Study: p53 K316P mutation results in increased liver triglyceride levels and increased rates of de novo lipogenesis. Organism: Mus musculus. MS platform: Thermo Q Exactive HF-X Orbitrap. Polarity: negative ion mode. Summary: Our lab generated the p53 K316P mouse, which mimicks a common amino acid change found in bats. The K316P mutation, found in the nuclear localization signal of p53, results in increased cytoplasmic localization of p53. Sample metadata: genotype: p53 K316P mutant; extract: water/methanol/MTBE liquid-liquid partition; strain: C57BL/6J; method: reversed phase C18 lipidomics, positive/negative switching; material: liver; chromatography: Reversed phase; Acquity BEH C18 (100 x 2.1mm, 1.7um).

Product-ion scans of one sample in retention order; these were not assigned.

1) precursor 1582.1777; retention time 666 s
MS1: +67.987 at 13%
> 30 %: 331.2645, 283.2643
5–30 %: 794.5740, 140.0107
≤ 5 %: 480.3081, 287.2749

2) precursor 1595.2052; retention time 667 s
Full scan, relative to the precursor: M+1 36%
> 30 %: 281.2487, 255.2329, 283.2642
5–30 %: 282.2523, 256.2363, 284.2676, 746.5767, 747.5775, 772.5822, 773.5932, 508.3408, 279.2330, 168.0429, 281.2137

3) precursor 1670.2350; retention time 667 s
> 30 %: 281.2486, 303.2330, 283.2642, 311.2953
5–30 %: 772.5868, 822.5980, 302.1868, 168.0423
≤ 5 %: 255.2325, 536.3743, 309.2793, 224.0695, 712.9095, 259.2434

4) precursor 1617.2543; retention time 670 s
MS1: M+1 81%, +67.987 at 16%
> 30 %: 769.6232, 168.0424
5–30 %: 281.2489, 283.2652, 795.6400
≤ 5 %: 772.5886, 302.2374, 255.2341

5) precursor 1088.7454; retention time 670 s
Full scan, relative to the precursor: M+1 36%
> 30 %: 197.1296, 155.0821, 1088.7534, 143.1186, 186.1247, 302.2380, 282.1837, 893.6293, 256.2040, 704.9746
5–30 %: 157.1344, 510.2549, 769.1845, 301.0357

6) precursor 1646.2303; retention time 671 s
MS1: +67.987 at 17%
> 30 %: 281.2484, 307.2639, 283.2643, 168.0426
5–30 %: 772.5823, 796.6420, 798.6061, 797.6396, 712.7545, 279.2334, 255.2328, 282.2521, 795.6353, 508.3446

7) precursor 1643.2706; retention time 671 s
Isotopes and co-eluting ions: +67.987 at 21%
> 30 %: 795.6385, 168.0424, 281.2489
5–30 %: 769.6227, 283.2644, 307.2639
≤ 5 %: 772.5869, 600.4594, 279.2326, 114.4575, 186.1763, 128.8131, 419.3697, 145.8127

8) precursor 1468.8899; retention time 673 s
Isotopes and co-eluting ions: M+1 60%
> 30 %: 306.0829, 1468.8895
5–30 %: 158.0451, 113.0233, 302.2402, 101.0231, 958.7227, 514.3510

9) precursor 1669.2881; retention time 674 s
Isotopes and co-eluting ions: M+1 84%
> 30 %: 795.6404, 168.0425
5–30 %: 279.2327, 712.5042, 311.2945, 336.3672, 189.0643, 196.6267, 679.8895, 423.6457
≤ 5 %: 124.5765

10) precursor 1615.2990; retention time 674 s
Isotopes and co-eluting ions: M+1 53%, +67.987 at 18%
> 30 %: 168.0423, 743.6068, 795.6456, 796.6396, 744.6138
5–30 %: 769.6194, 770.6266, 712.5746, 1010.1778, 592.9124
≤ 5 %: 665.5206, 115.9704, 137.6494, 117.4887

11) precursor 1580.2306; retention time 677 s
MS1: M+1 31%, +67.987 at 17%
> 30 %: 303.2332, 311.2964
5–30 %: 304.2369, 283.2641, 795.5713, 312.2976, 259.2431, 794.5711, 140.0109, 712.0747
≤ 5 %: 453.6209, 111.9773, 111.9684

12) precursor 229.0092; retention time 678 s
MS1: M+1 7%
> 30 %: 229.0091

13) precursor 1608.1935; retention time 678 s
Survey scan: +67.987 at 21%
> 30 %: 303.2330, 311.2959
5–30 %: 794.5728, 259.2436, 304.2371, 140.0110, 196.0383, 303.2723, 1582.8533
≤ 5 %: 302.2431, 283.2656, 689.4467, 1312.6052, 362.5537

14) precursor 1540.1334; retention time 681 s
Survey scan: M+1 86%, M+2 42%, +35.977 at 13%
> 30 %: 281.2484, 303.2323, 283.2645, 311.2966
5–30 %: 711.4897, 744.5624, 711.3674, 1021.2744, 143.8639, 132.2122, 534.0632

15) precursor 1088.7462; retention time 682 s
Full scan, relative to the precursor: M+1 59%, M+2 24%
> 30 %: 197.1290, 155.0820, 1088.7507, 186.1242, 257.1620, 893.6159, 143.1178, 101.0710, 225.1623, 737.5305, 338.4193, 256.2032
5–30 %: 1071.7161, 564.2751

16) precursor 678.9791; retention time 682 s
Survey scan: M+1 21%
> 30 %: 166.9918
5–30 %: 314.9873, 60.9988, 678.9791, 365.9210, 60.9394
≤ 5 %: 419.7657, 99.0008, 58.9342

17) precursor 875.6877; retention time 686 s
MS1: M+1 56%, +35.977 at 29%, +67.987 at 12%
> 30 %: 78.9579, 168.0421
5–30 %: 815.6652, 60.9999, 155.8332, 97.9276
≤ 5 %: 83.9292

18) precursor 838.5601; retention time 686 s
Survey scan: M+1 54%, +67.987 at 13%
> 30 %: 279.2339, 311.2951
5–30 %: 283.2633, 307.2630, 78.9577, 302.1873, 60.9979, 152.9943, 331.2636, 137.1101, 201.7843, 294.2372

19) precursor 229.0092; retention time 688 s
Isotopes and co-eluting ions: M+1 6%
> 30 %: 229.0091

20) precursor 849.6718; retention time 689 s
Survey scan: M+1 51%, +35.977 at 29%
> 30 %: 78.9579, 168.0423
5–30 %: 789.6465, 61.0012, 302.1887, 174.9755, 338.0056, 179.9165

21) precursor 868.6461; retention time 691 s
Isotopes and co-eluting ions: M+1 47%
> 30 %: 303.2326
5–30 %: 302.2443, 78.9576, 714.6713, 60.9991, 269.9676, 600.3792, 147.9449, 828.1196, 175.0124, 104.8566

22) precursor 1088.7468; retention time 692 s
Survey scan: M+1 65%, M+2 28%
> 30 %: 197.1284, 155.0815, 256.2026, 1088.7454, 186.1237, 143.1177
5–30 %: 169.0981, 299.2072, 157.1346, 893.6243, 508.3436, 678.3132, 101.0714, 174.8958

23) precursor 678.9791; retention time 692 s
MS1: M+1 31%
> 30 %: 166.9921
5–30 %: 314.9861, 678.9829, 61.0034, 166.1097, 540.0897
≤ 5 %: 245.8121, 276.8987, 78.1092

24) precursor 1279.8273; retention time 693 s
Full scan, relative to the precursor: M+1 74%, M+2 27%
> 30 %: 306.0840
5–30 %: 158.0456, 1279.8127, 841.8028, 116.0341, 286.3504, 402.2714, 543.9520, 677.8301, 816.4229, 89.0228, 544.3496, 434.9489, 125.9207

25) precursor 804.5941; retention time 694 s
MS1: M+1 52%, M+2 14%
> 30 %: 303.2331
5–30 %: 281.2494, 327.2334, 78.9579, 255.2322, 60.9994, 283.2429, 140.0107, 214.9392, 241.2663

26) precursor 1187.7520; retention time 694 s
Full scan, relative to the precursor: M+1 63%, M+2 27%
> 30 %: 152.9951, 279.2331
5–30 %: 281.2488, 302.1892, 433.2358, 191.8114, 514.5499, 665.0167, 450.9661

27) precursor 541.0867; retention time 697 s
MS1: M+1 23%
> 30 %: 497.0951, 213.0140
5–30 %: 215.0685, 60.9139, 195.0233, 257.0049

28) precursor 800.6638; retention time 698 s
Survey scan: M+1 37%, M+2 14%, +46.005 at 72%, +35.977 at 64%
> 30 %: 59.0127, 89.0233, 119.0337, 101.0231, 281.2497, 113.0233, 71.0127, 61.0009
5–30 %: 255.2318, 703.5552, 394.3662, 552.0685, 191.0036, 70.0195

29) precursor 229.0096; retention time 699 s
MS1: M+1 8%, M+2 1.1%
> 30 %: 229.0094

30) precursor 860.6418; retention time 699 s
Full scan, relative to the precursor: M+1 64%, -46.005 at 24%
> 30 %: 309.2802, 255.2330, 337.3127, 283.2643
5–30 %: 281.2475, 302.2335, 168.0420, 61.0018, 613.0212, 447.2055, 125.9356, 530.3232, 78.9577, 253.0042

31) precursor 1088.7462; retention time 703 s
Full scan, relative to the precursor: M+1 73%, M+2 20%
> 30 %: 197.1289, 186.1247, 155.0819, 143.1182, 893.6227, 1088.7379, 508.3488, 157.1329, 302.1917, 127.0498, 256.2034, 225.1587, 299.2058, 941.0026

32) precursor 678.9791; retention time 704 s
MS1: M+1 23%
> 30 %: 166.9917
5–30 %: 314.9876, 678.9785, 60.9981, 60.9952, 424.0562
≤ 5 %: 302.1830, 146.8951

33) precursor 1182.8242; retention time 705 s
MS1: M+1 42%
> 30 %: 914.0818, 808.8007, 573.7004, 987.3754, 256.2033, 102.8937, 269.9606

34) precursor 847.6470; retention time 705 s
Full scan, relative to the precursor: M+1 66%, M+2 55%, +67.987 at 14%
> 30 %: 78.9580, 168.0425, 797.6535
5–30 %: 712.9739, 605.2147, 61.0075, 564.2003

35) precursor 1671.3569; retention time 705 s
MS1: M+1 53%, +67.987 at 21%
> 30 %: 797.6555, 168.0426, 798.6597
≤ 5 %: 302.1893

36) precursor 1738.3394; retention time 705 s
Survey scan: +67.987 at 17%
> 30 %: 797.6528, 168.0425
5–30 %: 875.6532, 1317.4901, 1061.2751, 703.7758, 135.0036

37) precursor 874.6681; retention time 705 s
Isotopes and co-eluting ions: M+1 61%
> 30 %: 61.9873
5–30 %: 168.0419, 60.9986, 60.9956
≤ 5 %: 78.9580, 201.8030, 325.7529, 245.9113, 173.1898

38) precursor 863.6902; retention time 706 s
> 30 %: 60.9992, 213.0147, 249.0496, 527.4481, 161.8707, 60.9956

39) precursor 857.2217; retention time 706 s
> 30 %: 78.9580, 168.0424, 797.6547
5–30 %: 61.0015, 60.9985, 494.4424, 225.7461, 178.8571, 416.2621

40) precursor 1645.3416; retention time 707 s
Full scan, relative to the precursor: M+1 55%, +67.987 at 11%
> 30 %: 168.0423, 771.6395, 797.6555, 798.6587, 772.6436
5–30 %: 214.8233, 214.7968
≤ 5 %: 449.3149, 169.0467

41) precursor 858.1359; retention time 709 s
> 30 %: 78.9579, 168.0425
5–30 %: 797.6544, 712.2143, 61.0073, 798.6570, 61.0105, 505.3439, 535.6216, 515.0005, 372.9742

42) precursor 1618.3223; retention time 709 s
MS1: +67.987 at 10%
> 30 %: 771.6398, 168.0424

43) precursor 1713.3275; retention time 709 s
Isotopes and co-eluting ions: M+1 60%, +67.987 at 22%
> 30 %: 168.0423, 771.6380, 797.6500, 798.6519, 772.6418, 302.2419
5–30 %: 713.0955, 634.4069, 122.7999, 163.7687, 129.2848, 227.8194

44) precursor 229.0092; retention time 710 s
> 30 %: 229.0091

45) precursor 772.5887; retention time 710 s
> 30 %: 78.9579, 168.0423
5–30 %: 169.0465
≤ 5 %: 122.9847

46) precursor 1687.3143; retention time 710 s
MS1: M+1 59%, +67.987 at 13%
> 30 %: 771.6375, 772.6435, 168.0420
5–30 %: 1389.6934, 299.9630, 1641.0045, 980.7136, 168.7622, 809.1494, 358.3176, 348.3476, 117.8422

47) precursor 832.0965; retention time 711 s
> 30 %: 78.9579, 168.0423, 214.7599, 771.6368
5–30 %: 61.0054, 61.0025, 772.6464, 222.8607, 372.4283, 112.1169, 235.2714

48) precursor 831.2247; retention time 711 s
> 30 %: 78.9579, 168.0424, 771.6373
5–30 %: 60.9970, 754.8635, 266.2433, 735.6564, 282.0244, 117.1528

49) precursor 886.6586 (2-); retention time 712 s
> 30 %: 279.2330, 339.3260
5–30 %: 302.1930, 702.9200, 397.4349, 208.7213, 64.1498, 71.9332

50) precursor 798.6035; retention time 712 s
> 30 %: 78.9579, 168.0423
5–30 %: 337.3123, 281.2481, 169.0462
≤ 5 %: 60.9999, 703.0957

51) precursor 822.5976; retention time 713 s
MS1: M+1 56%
> 30 %: 303.2330, 339.3273, 78.9579, 168.0421
5–30 %: 60.9977, 772.6450, 140.0103, 158.9111, 563.2080, 599.9009

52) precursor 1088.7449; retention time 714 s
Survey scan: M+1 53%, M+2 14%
> 30 %: 197.1286, 143.1183, 155.0821, 1088.7417, 186.1241, 256.2032, 302.2413
5–30 %: 183.1140, 893.6014, 932.6222, 1047.9528, 144.1026, 1040.8176, 150.9936

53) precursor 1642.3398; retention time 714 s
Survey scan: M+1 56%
> 30 %: 771.6390, 772.6423, 168.0425
5–30 %: 302.1826, 712.2853, 1607.3766, 1186.3551, 813.8207, 893.9839, 535.7510, 415.7533, 1539.5895, 115.5518, 351.5103

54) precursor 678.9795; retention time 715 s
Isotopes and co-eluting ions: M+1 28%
> 30 %: 166.9918
5–30 %: 314.9860, 678.9780, 61.0021
≤ 5 %: 257.9107, 504.8091, 60.9992, 168.2097, 239.2031

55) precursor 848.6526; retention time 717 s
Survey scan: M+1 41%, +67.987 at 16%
> 30 %: 61.9872
5–30 %: 61.0014, 458.1839, 369.9217, 168.0432, 270.2421, 189.1148, 124.1269

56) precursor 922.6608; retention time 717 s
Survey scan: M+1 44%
> 30 %: 112.9845, 68.9946
5–30 %: 892.8907, 312.7815, 335.3846

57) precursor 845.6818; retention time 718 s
> 30 %: 61.9872, 78.9578, 168.0423
5–30 %: 785.6550, 302.1841, 61.0081
≤ 5 %: 712.4452, 698.3833, 560.1798, 694.2572, 507.1837, 216.2442, 182.0898

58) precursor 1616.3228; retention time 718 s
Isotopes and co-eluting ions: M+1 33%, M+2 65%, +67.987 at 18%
> 30 %: 771.6412, 168.0417, 772.6439
5–30 %: 552.3755, 895.8342, 832.5080, 498.3751, 178.7361, 309.6333, 313.9724, 390.5181

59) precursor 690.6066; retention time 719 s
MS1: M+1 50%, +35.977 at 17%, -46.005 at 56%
> 30 %: 215.0774
5–30 %: 60.9163, 61.0102, 135.1183, 279.2432

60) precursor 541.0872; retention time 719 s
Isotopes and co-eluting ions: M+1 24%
> 30 %: 497.0961, 213.0142
5–30 %: 195.0234, 497.0171, 61.0082, 212.9922
≤ 5 %: 137.8916, 61.0053

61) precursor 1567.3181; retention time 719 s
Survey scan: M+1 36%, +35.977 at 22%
> 30 %: 302.2392, 620.6028, 364.3583, 1473.7858, 179.5993, 1265.6847, 201.6998, 554.8383, 117.5474, 135.7549, 148.8898

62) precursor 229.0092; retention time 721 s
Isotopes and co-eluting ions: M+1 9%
> 30 %: 229.0091

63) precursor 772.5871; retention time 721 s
> 30 %: 78.9579, 168.0423
5–30 %: 309.2794
≤ 5 %: 283.2647, 60.9963

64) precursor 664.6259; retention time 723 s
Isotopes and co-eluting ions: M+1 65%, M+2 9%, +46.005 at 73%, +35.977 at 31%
> 30 %: 267.2336, 408.3861, 420.3832, 365.3451, 302.1889, 664.6268, 406.3709, 61.0005, 255.2323, 225.2205
5–30 %: 390.3716, 364.3577, 473.7973, 313.1791

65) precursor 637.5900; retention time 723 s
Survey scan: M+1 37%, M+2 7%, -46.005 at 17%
> 30 %: 61.0011, 220.2577, 568.8480, 88.9785, 560.2363, 81.0637

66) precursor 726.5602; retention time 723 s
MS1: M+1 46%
> 30 %: 219.0663, 711.5414
5–30 %: 61.0009, 302.2406, 204.0430, 107.9599, 298.1842

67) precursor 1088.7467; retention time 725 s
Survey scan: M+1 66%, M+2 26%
> 30 %: 197.1286, 155.0818, 143.1179, 1088.7383, 893.6155, 186.1236, 256.2039, 508.3546
5–30 %: 225.1608, 129.1020, 719.6356, 433.3943, 101.0702, 257.1653

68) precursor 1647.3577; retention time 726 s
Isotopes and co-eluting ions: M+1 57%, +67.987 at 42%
> 30 %: 785.6555, 168.0424, 786.6587

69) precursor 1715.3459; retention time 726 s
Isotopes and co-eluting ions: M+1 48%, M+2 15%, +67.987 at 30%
> 30 %: 785.6566, 168.0419, 786.6592
5–30 %: 302.1859, 1165.1488, 187.4622, 703.7003

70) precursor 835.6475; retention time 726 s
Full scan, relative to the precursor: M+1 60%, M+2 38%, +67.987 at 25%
> 30 %: 78.9579, 168.0425, 785.6498
5–30 %: 61.0007, 751.8236, 335.3144, 133.8295, 300.9229

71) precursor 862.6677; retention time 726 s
> 30 %: 60.9975, 302.1901, 703.5948, 213.0138, 234.7493, 521.6837, 416.1881, 87.1193

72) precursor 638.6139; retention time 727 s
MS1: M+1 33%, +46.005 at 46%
> 30 %: 214.7576, 267.2343, 382.3687, 339.3254, 394.3663, 638.6091, 380.3526, 338.3416
5–30 %: 61.0026, 364.3549, 255.2322, 321.3150, 267.2613, 358.0981

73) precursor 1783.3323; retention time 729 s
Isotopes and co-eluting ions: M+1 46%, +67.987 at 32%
> 30 %: 785.6521, 302.2350, 168.0426, 313.5057, 850.3837, 253.3773, 179.8008, 123.2008

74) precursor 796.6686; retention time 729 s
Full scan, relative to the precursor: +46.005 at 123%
> 30 %: 89.0232, 59.0126, 61.0024, 71.0126, 302.2412, 119.0337, 101.0228
5–30 %: 113.0237, 96.9661

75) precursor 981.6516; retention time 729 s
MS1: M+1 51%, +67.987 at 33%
> 30 %: 112.9846
5–30 %: 329.8957, 179.9509, 729.2741, 194.9661

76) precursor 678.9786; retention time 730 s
> 30 %: 166.9919
5–30 %: 215.0657, 314.9860, 678.9836, 215.0921, 60.9164, 302.1944
≤ 5 %: 130.9406, 607.4523, 633.0916, 119.9301, 109.0051

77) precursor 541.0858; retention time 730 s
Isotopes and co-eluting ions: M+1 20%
> 30 %: 497.0960, 213.0142
5–30 %: 195.0235, 61.0017, 497.1783
≤ 5 %: 80.9114

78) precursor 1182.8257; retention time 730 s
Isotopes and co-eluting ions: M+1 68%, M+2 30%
> 30 %: 197.1291, 535.5914, 706.9468, 289.8139, 278.8505, 146.9389, 133.1240, 755.6342, 362.2891, 310.9777

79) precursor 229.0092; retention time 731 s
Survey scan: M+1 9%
> 30 %: 229.0091

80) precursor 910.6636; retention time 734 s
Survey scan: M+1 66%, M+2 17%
> 30 %: 112.9846, 68.9947
5–30 %: 302.1877, 369.6544, 222.8255, 116.9487, 66.9912

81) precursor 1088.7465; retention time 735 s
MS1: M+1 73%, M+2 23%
> 30 %: 197.1285, 155.0813, 143.1181, 256.2020, 893.6176, 186.1244, 666.4788
5–30 %: 724.7177, 851.7496, 680.5145, 737.5203, 248.2155, 343.2448, 250.0444

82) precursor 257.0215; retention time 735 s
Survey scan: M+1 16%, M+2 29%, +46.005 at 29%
> 30 %: 213.0142
5–30 %: 216.9892, 217.0247, 228.9881, 236.9962, 231.0268, 209.0028, 212.9925, 100.9164, 183.9323, 140.9937, 185.0326

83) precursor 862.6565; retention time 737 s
> 30 %: 213.0142, 302.1908, 60.9998, 61.0028, 629.6592, 258.8887, 549.8482, 284.9758, 297.2187

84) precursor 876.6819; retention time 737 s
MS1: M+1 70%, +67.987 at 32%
> 30 %: 61.9873
5–30 %: 61.0031, 302.2365, 704.5159, 192.8913, 225.7527, 350.9496, 144.9739, 365.2698, 86.9800, 147.9365

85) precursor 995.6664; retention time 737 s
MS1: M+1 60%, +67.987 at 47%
> 30 %: 112.9842
5–30 %: 200.0144, 142.1039, 756.6021, 79.9416, 261.9434

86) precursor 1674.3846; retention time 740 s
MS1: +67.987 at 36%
> 30 %: 799.6698, 168.0423
≤ 5 %: 713.3365

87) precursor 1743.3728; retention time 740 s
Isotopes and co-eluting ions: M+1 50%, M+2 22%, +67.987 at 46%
> 30 %: 799.6650, 800.6692, 168.0427
5–30 %: 713.3257, 1376.5753, 188.4346, 619.6173, 933.6325, 936.1752, 1636.1514, 279.0816, 182.8965, 238.0263, 442.9588

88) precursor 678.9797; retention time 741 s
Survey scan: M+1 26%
> 30 %: 166.9920
5–30 %: 314.9874, 678.9806, 302.2365, 61.0013
≤ 5 %: 123.0951, 281.8562, 131.9832, 60.9150, 64.0926

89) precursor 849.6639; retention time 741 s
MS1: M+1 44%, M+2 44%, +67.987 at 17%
> 30 %: 78.9578, 168.0425
5–30 %: 799.6712, 61.0023, 302.2341, 346.3326, 83.9349, 480.8575, 607.3842, 66.0024

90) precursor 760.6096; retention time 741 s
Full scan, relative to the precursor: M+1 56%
> 30 %: 112.9845, 68.9946, 216.0909
5–30 %: 492.9316, 614.1450, 65.0480

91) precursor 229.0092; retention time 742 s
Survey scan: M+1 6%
> 30 %: 229.0091
